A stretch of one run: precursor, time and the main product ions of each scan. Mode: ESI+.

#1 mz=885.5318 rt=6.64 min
184.0745:298 256.1308:356 296.1962:282 355.1968:344 369.2103:270 381.2473:274 440.2503:406 454.2655:651 498.2926:295 512.3058:180 612.4100:183 626.4183:204 634.3871:186 648.4048:999 649.4084:314 662.4218:361 681.3942:405 682.3972:182

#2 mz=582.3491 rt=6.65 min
102.0588:109 114.0956:202 142.0777:144 183.1507:191 184.0792:249 185.0940:299 211.1449:240 225.1653:93 228.1418:131 256.1287:255 266.1485:152 271.1297:999 272.1303:156 296.1984:258 381.2442:130 383.2261:98 384.2145:147 497.2903:125

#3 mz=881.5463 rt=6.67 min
184.0755:999 256.1294:155 296.1981:307 369.2147:258 381.2511:320 454.2630:372 468.2796:490 498.2922:341 509.3131:150 612.4114:309 626.4206:440 627.4229:182 634.3945:225 648.4080:419 681.3953:251 695.4088:240 725.4211:184 726.4227:139

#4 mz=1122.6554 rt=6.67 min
270.1459:129 355.1982:74 369.2167:248 370.2180:99 440.2509:97 454.2656:999 455.2675:173 456.2798:78 582.3211:165 583.3218:107 667.3764:103 681.3925:839 682.3944:275 752.4202:380 753.4552:175 837.4840:353 838.4852:189 924.5092:77

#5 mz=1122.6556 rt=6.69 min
270.1446:113 369.2114:293 370.2135:66 454.2658:999 455.2674:223 468.2834:55 582.3242:203 583.3281:60 681.3963:820 682.3985:294 683.3967:51 752.4312:335 753.4369:142 754.4409:47 837.4865:384 838.4853:182 924.5161:59 1122.6652:95

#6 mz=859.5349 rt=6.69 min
184.0748:604 270.1445:134 296.1956:298 369.2119:540 381.2493:470 426.2702:139 440.2491:159 454.2639:813 455.2698:165 509.3086:228 612.4117:167 626.4244:999 627.4264:425 667.3811:467 668.3823:150 738.4128:188 823.4673:320 824.4650:146

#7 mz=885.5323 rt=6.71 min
270.1441:194 296.1958:196 369.2111:510 370.2179:82 381.2496:120 454.2649:956 455.2682:241 512.3068:80 582.3240:131 626.4197:158 648.4034:999 649.4072:397 650.4117:82 681.3907:557 682.3939:178 752.4277:170 837.4858:216 838.4874:92

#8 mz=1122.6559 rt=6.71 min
199.1082:44 270.1451:164 369.2152:401 370.2139:75 454.2633:999 455.2682:274 468.2782:77 582.3181:190 583.3218:56 681.3923:808 682.3920:250 683.4015:85 752.4293:346 753.4357:157 837.4840:304 838.4830:115 1019.5939:47 1122.6616:96

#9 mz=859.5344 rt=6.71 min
184.0743:813 270.1457:199 296.1975:440 369.2120:672 381.2473:603 426.2728:156 440.2413:188 454.2639:999 455.2705:282 509.3054:193 582.3260:243 612.4070:306 626.4221:742 627.4289:209 667.3790:353 681.3947:221 738.4144:148 823.4566:148

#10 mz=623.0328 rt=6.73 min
269.9373:44 289.9442:67 331.9529:103 351.9605:100 373.9654:53 393.9709:231 395.9637:48 413.9757:149 415.9713:125 455.9869:202 457.9829:60 475.9938:224 477.9906:383 478.9842:48 540.0056:999 541.0107:121 558.0175:318 623.0318:961

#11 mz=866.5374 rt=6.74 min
184.0753:999 296.1983:472 327.1988:266 355.1974:224 369.2090:337 381.2505:569 426.2591:196 440.2460:395 454.2636:672 468.2819:350 509.3061:199 566.3445:209 612.4115:247 626.4205:615 627.4192:263 681.3948:259 752.4257:196 778.4221:218

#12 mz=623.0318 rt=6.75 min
211.1445:71 289.9422:69 296.1958:48 331.9527:113 351.9594:86 353.9548:60 373.9651:54 393.9690:226 413.9760:145 415.9739:140 455.9864:189 457.9828:68 475.9920:199 477.9885:398 540.0049:999 541.0099:116 558.0150:309 623.0312:896

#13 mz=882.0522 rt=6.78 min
184.0749:959 256.1303:445 296.1968:287 355.1973:300 369.2122:607 381.2504:333 442.2650:205 454.2618:492 455.2694:222 468.2811:999 469.2841:325 509.3090:240 626.4214:738 627.4310:188 640.4361:176 648.4053:233 681.3947:225 695.4056:526

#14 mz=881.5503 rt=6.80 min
184.0749:999 270.1449:77 355.1917:140 369.2125:191 381.2521:122 383.2280:84 384.2274:76 442.2690:95 454.2695:158 468.2845:312 469.2874:112 626.4186:270 627.4202:114 640.4365:100 648.4050:125 681.3852:121 695.4049:136 696.4179:102

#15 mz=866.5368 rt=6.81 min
184.0753:999 256.1271:131 296.1983:138 355.1941:279 369.2150:227 381.2461:248 426.2743:129 440.2508:147 454.2591:330 468.2788:277 469.2783:97 509.3017:153 612.4113:205 626.4210:679 627.4261:148 668.3756:105 681.3956:245 837.4852:135

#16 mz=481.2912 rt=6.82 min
95.0882:38 133.1014:36 149.0956:39 160.1262:35 161.1000:62 164.1180:46 165.0968:46 173.0986:38 184.0823:55 203.1424:41 205.1368:49 227.1785:51 323.1397:48 365.2100:37 419.1640:39 439.2761:44 478.3007:63 481.2910:999

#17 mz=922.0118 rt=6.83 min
121.1003:45 123.1228:39 163.0744:43 167.0696:47 175.1093:41 184.0756:55 257.1136:45 259.0915:44 284.2042:44 368.2550:57 447.2739:56 462.2874:141 463.2820:50 481.2934:266 482.2902:51 539.3506:45 677.9832:50 922.0133:999

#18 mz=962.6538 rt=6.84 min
165.0915:8 175.1366:11 184.0727:15 191.1017:19 219.1061:8 229.2004:9 342.2064:10 369.2147:11 383.2057:9 451.2985:8 469.2740:9 487.3042:8 509.2734:11 533.3524:9 758.5159:58 759.5181:24 760.5274:11 962.6524:999

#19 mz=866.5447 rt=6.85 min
184.0757:999 185.0755:241 270.1457:311 296.1998:173 355.1963:153 369.2075:580 381.2480:476 426.2695:151 454.2629:525 455.2723:150 468.2773:472 509.3061:340 565.3660:150 626.4235:864 627.4268:354 681.3813:340 682.3932:165 837.4936:184

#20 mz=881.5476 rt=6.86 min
184.0759:375 270.1453:291 296.1966:226 369.2116:576 370.2184:130 381.2491:248 442.2644:157 468.2803:999 469.2834:314 509.3066:135 596.3373:106 626.4221:719 627.4247:225 669.3952:137 695.4101:399 696.4162:161 766.4462:86 851.4990:130

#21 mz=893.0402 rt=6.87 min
184.0751:290 211.1541:175 270.3136:180 296.1957:534 369.2102:609 370.2159:156 449.2928:192 454.2693:255 468.2795:999 469.2848:443 622.0273:206 648.4059:691 649.4012:193 662.4120:313 681.3970:207 695.4107:465 837.5118:152 851.5176:154

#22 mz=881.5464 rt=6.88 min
184.0746:999 270.1462:364 296.1999:153 369.2121:475 381.2512:305 383.2260:160 442.2681:169 454.2653:289 468.2827:920 469.2845:297 509.3069:147 626.4247:620 627.4279:299 640.4435:180 681.3947:164 695.4084:443 696.4098:159 851.5067:146

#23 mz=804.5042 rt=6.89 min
107.0932:237 125.0998:243 135.1223:332 145.1036:301 149.1355:293 159.1196:327 184.0745:786 220.1699:401 261.2166:422 317.2418:400 335.2550:264 352.1527:318 392.1781:370 529.3936:275 595.4730:999 596.4766:290 611.4687:368 652.3968:373

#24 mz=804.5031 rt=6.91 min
135.1201:314 149.1361:257 161.1334:225 180.1389:552 184.0739:770 220.1698:361 261.2199:248 278.1154:316 317.2445:336 335.2565:388 352.1474:581 392.1855:282 529.3862:286 595.4730:999 596.4753:432 611.4639:354 612.4664:229 652.4026:203

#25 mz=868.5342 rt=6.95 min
146.9843:566 184.0759:999 256.1292:282 259.0361:282 304.0884:287 329.1082:256 388.1842:503 445.2516:924 539.2374:518 569.2507:473 579.3640:379 597.3809:606 611.3171:340 667.4189:260 721.3647:531 780.4383:748 781.4401:326 868.5395:472

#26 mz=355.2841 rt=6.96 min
97.0697:321 105.0705:399 109.1056:289 119.0930:279 120.0955:211 123.1173:211 127.0818:211 131.0872:201 137.0976:198 142.1627:525 147.1199:289 163.1458:292 183.1015:268 184.0750:407 211.1880:289 336.3644:500 338.3762:270 355.2793:999

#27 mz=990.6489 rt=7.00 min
107.0908:18 173.1363:15 184.0729:40 185.0755:20 187.1516:18 269.1830:17 325.1420:15 333.2005:20 368.2170:17 442.2755:16 519.2742:25 520.2723:17 534.3182:18 618.3699:18 744.5011:51 745.4947:32 930.6409:16 990.6533:999

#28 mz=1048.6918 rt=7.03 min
184.0765:228 185.0844:71 195.0996:151 263.1112:69 337.1262:75 340.2784:88 349.1628:75 369.1670:129 386.1507:75 420.1646:71 434.2575:111 497.2708:80 498.1614:66 519.2573:90 583.3802:67 758.5207:93 1046.6462:144 1048.6931:999

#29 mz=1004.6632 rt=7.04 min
440.2558:6 758.5193:67 759.5184:35 760.5183:5 944.6428:34 945.6450:19 946.6455:5 1002.6517:25 1004.6653:999

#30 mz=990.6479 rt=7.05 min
184.0729:10 193.1246:14 204.0855:10 368.2523:12 449.2845:10 468.3208:10 469.2616:11 497.2780:8 517.7716:9 519.2635:24 599.4545:9 744.5063:71 745.5035:34 746.4962:16 868.5433:11 930.6225:24 988.6297:11 990.6498:999

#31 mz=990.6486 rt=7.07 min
744.5007:58 745.5045:23 930.6277:10 931.6293:5 990.6512:999

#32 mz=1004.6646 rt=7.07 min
211.1459:11 299.1952:11 370.2003:13 381.2517:17 440.2504:12 449.2942:11 450.3011:12 529.3280:11 649.3074:12 758.5156:125 759.5229:45 760.4940:12 942.6196:13 944.6667:27 945.6396:29 1001.6484:11 1002.6512:66 1004.6658:999

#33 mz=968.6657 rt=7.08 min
213.1965:87 255.1704:226 256.1711:73 270.2180:150 340.2597:358 341.2589:66 346.2571:184 368.2544:985 369.2560:255 453.3058:999 454.3089:295 459.3414:71 510.3278:996 511.3311:277 516.3623:63 623.4116:229 624.4141:99 722.5203:80

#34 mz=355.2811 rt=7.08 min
95.0886:120 97.0554:97 99.0720:86 105.0774:122 107.0559:118 117.0779:90 189.1293:86 203.1779:83 252.2144:89 254.2862:82 282.3183:245 298.3457:124 303.1855:107 308.3096:80 336.3639:294 338.3749:104 339.3440:83 355.2797:999

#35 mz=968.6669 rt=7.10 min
213.1985:148 255.1716:235 270.2184:152 340.2589:272 341.2599:80 346.2584:197 368.2544:887 369.2552:210 453.3070:999 454.3096:231 459.3409:64 497.3222:57 510.3282:852 511.3302:228 516.3603:78 623.4141:210 624.4196:75 722.5156:54

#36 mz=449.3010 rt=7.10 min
95.0920:69 109.1033:82 119.0962:64 137.0874:59 146.1072:70 173.1298:62 181.1089:60 181.1241:61 192.1149:54 207.1758:66 215.1794:54 284.3293:56 303.2509:64 365.1458:60 409.2250:60 428.4268:129 447.2950:116 449.3008:999

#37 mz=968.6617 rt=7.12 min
213.1958:158 241.1551:139 242.1590:102 270.2166:378 326.2428:374 346.2588:186 354.2375:999 355.2399:208 368.2557:287 425.3053:67 453.3058:986 454.3098:302 459.3429:99 510.3260:605 511.3319:221 516.3698:75 623.4121:106 722.5067:85

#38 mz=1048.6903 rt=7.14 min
149.1390:18 180.1371:16 184.0774:25 186.0954:16 237.0721:22 255.1493:21 268.1746:17 324.2265:28 384.2358:17 411.2521:18 419.2408:24 455.2473:17 485.2520:18 554.3265:16 758.5145:62 759.5085:17 944.6613:21 1048.6886:999

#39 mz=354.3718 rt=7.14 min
100.1152:51 296.3305:999 297.3349:176 338.3778:852 339.3799:95 352.3604:115 354.3722:176

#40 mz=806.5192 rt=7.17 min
149.1347:160 180.1410:517 184.0775:388 220.1692:177 277.2136:144 278.1147:316 317.2482:210 334.1441:172 335.2600:212 337.2755:236 352.1530:506 392.1786:138 489.3589:200 597.4885:999 598.4906:305 613.4830:321 614.4858:139 654.4182:148

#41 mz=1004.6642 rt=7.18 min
758.5164:64 759.5193:24 760.5214:5 944.6428:36 945.6492:18 1002.6441:31 1004.6638:999

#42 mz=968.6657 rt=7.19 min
213.1966:135 255.1708:252 256.1716:72 270.2173:236 286.2383:65 340.2604:301 346.2583:152 368.2531:999 369.2559:254 453.3059:914 454.3084:268 459.3417:98 510.3275:978 511.3310:237 516.3664:89 623.4120:161 624.4127:55 722.5204:108

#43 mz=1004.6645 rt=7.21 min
368.2556:6 467.3205:5 468.3245:6 524.3406:6 525.3483:5 758.5157:41 759.5190:20 944.6426:10 1004.6653:999

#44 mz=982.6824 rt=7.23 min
213.1979:72 255.1711:214 270.2182:152 340.2586:325 341.2617:62 346.2570:150 368.2535:999 369.2569:223 439.3282:51 459.3434:78 467.3220:989 468.3246:268 516.3630:86 524.3437:823 525.3458:230 637.4284:216 638.4312:81 736.5345:59

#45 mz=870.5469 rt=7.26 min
146.9868:352 184.0756:999 304.0912:219 388.1798:179 405.2233:381 406.2292:191 417.2640:179 529.2193:393 539.3329:281 541.3463:155 557.3390:568 558.3525:156 588.2817:216 681.3317:202 740.4160:186 742.4347:263 868.5157:178 870.5557:307

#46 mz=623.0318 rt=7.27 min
287.9482:47 289.9442:81 290.9264:43 291.9389:50 331.9536:124 351.9596:96 353.9544:53 393.9695:246 413.9767:163 415.9720:156 455.9872:192 457.9839:74 475.9943:234 477.9893:400 540.0062:999 541.0096:107 558.0165:315 623.0328:909

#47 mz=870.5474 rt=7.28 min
146.9832:183 184.0759:999 247.1332:179 304.0927:203 405.2243:517 429.2222:188 481.2915:335 529.2271:215 539.3261:303 541.2599:189 553.2176:270 554.2128:242 557.3321:229 681.3339:211 683.3473:308 740.4091:216 742.4296:245 870.5361:363

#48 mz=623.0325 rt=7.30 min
289.9434:63 329.9557:48 331.9543:100 333.9507:49 351.9600:68 393.9712:212 395.9643:46 413.9781:128 415.9727:143 455.9872:170 457.9814:64 475.9937:212 477.9898:392 540.0063:999 541.0081:124 558.0178:293 559.0219:54 623.0325:915

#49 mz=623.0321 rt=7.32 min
289.9435:59 331.9521:108 351.9614:79 353.9549:53 393.9691:174 395.9654:48 413.9761:101 415.9732:113 455.9870:155 457.9822:54 475.9934:205 477.9883:347 478.9905:48 538.2604:46 540.0052:909 541.0093:106 558.0150:261 623.0322:999

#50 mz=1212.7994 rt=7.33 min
255.1692:74 270.2162:102 340.2598:117 368.2527:554 369.2579:138 467.3229:841 468.3265:248 524.3429:999 525.3469:301 526.3511:73 576.3745:609 577.3797:221 637.4280:619 638.4324:199 689.4581:154 736.5350:135 746.4796:409 747.4860:180

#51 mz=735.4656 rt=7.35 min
184.0750:999 263.1268:350 317.2090:290 333.2032:342 335.1510:267 335.2190:482 391.2435:447 407.2358:275 435.2359:373 463.2685:311 487.2641:574 488.2681:330 501.2871:521 575.3577:765 589.3746:311 647.3795:836 648.3755:410 701.4592:259

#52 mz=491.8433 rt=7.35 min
127.1175:129 143.1225:204 156.1425:58 157.1428:65 184.1324:249 185.1301:112 213.1945:139 242.1576:99 255.1709:227 270.2173:999 271.2201:156 340.2594:86 341.2165:61 368.2483:114 369.2868:337 370.3019:59 482.3687:177 483.3747:57

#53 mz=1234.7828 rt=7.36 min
184.0781:38 368.2472:28 467.3156:39 469.2637:23 524.3347:21 525.3408:25 576.3734:41 637.4332:27 638.4271:21 758.5096:50 759.4998:23 759.5272:32 1130.7769:51 1190.7946:162 1191.7985:125 1192.7753:37 1192.8219:38 1234.7858:999

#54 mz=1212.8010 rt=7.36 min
213.2004:83 270.2179:179 340.2569:183 368.2538:638 369.2534:155 467.3204:999 468.3234:234 524.3413:923 525.3468:358 576.3732:653 577.3744:183 578.3820:68 637.4282:492 638.4257:168 689.4571:124 736.5298:154 746.4789:350 747.4839:161

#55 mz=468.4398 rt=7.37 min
102.0971:109 311.2936:819 312.2963:169 328.3191:179 368.3503:999 369.3527:253 394.3719:36 466.5359:34 468.4393:330

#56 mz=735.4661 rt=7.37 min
184.0744:604 207.0992:245 263.1285:568 335.2180:400 389.2288:258 391.2434:230 407.2399:314 423.2393:472 435.2386:333 447.2340:999 448.2395:369 461.2471:429 557.3455:271 573.3406:329 575.3474:520 607.3456:484 647.3779:438 735.4666:257

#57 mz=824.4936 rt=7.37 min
109.1050:232 155.0110:156 184.0747:808 236.1504:204 239.2367:387 313.2703:948 314.2840:205 315.2333:171 326.2685:217 467.3730:544 468.3738:246 479.3725:999 493.3907:481 512.3601:165 568.3455:164 571.4742:542 572.4827:209 587.4532:149

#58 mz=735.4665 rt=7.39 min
184.0768:155 207.0990:137 263.1259:137 335.1451:150 435.2387:126 445.2565:252 447.2339:999 448.2402:183 461.2502:425 462.2519:133 463.2607:108 557.3400:135 573.3381:352 575.3514:223 607.3481:495 608.3557:128 647.3828:145 735.4689:172

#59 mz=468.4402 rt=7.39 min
102.0954:155 123.1231:49 165.0910:65 311.2935:682 312.2948:128 328.3214:140 368.3492:999 369.3512:229 370.3516:42 465.3545:67 468.4402:237

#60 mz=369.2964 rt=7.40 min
111.0505:46 116.1083:50 136.1230:37 184.0736:58 207.1749:33 247.1732:57 296.3281:74 304.0652:32 310.3275:37 331.1240:82 340.3168:39 352.3849:71 366.3680:47 367.2181:33 369.2941:999

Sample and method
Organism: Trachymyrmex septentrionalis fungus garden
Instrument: maXis
Sample: material: fungus garden; treatment: Trichoderma sp. JKS1884; time: day 4; extract: dichloromethane:methanol 2:1
Study: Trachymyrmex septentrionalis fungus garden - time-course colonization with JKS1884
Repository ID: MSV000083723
